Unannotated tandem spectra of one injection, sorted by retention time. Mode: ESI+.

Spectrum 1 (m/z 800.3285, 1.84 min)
#mz	I
261.1234	3
280.0969	100
281.0996	6
283.1073	3
345.0763	17
346.0809	2
363.0861	10
410.1541	7
410.6572	5
540.2126	20
540.7138	18
541.2137	8
541.7137	2
605.1921	7
606.1924	2

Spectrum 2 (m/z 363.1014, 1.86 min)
#mz	I
125.0684	9
139.0836	5
170.0483	7
170.0783	4
171.0562	53
196.0937	4
197.1271	2
267.1315	7
281.0918	10
299.1035	100
300.1057	14
301.0987	5
316.1062	8
317.1129	8
363.1024	80

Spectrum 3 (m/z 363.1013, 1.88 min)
#mz	I
125.0682	8
139.0834	3
170.0483	7
170.0788	3
171.0563	52
172.0575	4
196.0944	6
267.1305	6
281.0941	11
299.1032	100
300.1074	13
301.0998	5
316.1072	5
317.1145	8
363.1019	84

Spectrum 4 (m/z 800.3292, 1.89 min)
#mz	I
261.1248	3
280.0970	100
281.0997	8
283.1073	2
345.0769	18
346.0782	3
363.0866	12
410.1553	9
410.6570	4
540.2128	26
540.7146	16
541.2131	9
605.1917	7

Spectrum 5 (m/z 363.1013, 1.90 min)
#mz	I
125.0685	5
139.0843	3
170.0485	10
170.0793	3
171.0565	47
172.0591	4
196.0946	8
267.1317	6
281.0929	9
299.1039	100
300.1071	13
301.1040	4
316.1067	6
317.1137	5
363.1013	77

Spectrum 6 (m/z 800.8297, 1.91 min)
#mz	I
261.1240	3
280.0970	100
281.1003	6
282.0939	2
283.1054	5
345.0763	17
346.0791	2
363.0866	10
410.1557	10
410.6571	5
540.2129	25
540.7142	15
541.2128	7
605.1910	6

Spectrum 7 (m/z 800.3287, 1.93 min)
#mz	I
261.1256	3
280.0969	100
281.0994	7
282.0936	2
283.1048	3
345.0761	15
346.0783	3
363.0868	8
410.1559	8
410.6562	5
540.2122	20
540.7139	14
541.2119	7
605.1898	5

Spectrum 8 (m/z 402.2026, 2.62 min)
#mz	I
86.0965	14
98.0599	4
146.0599	8
192.0661	9
211.1439	100
212.1470	14
214.0473	78

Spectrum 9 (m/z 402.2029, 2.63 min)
#mz	I
86.0969	12
98.0604	4
146.0602	6
183.1491	4
192.0646	6
211.1440	100
212.1484	12
214.0474	83
219.1124	4

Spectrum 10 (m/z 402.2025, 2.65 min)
#mz	I
86.0964	12
98.0606	5
146.0595	4
174.0550	3
192.0660	5
211.1441	100
212.1475	13
214.0475	76

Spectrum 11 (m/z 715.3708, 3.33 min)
#mz	I
84.9601	5
249.0902	6
267.1002	5
295.0970	80
296.0992	11
313.1072	100
314.1112	11
331.1182	75
332.1208	8
505.2331	65
506.2353	17
523.2433	25
524.2468	8

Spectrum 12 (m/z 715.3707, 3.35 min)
#mz	I
84.9597	5
267.1024	5
295.0973	64
296.0992	11
303.1237	5
313.1074	100
314.1095	15
331.1175	83
332.1208	11
505.2333	53
506.2357	18
523.2424	20
524.2477	6

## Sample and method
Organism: Burkholderia
Instrument: impact
Preparation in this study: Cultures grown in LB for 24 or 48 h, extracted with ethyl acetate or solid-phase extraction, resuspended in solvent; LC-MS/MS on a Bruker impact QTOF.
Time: 48 h
Medium: LB
Extract: ethyl acetate
Dataset: Burkholderia trimethoprim LB
Keywords: Burkholderia, Trimethoprim
Repository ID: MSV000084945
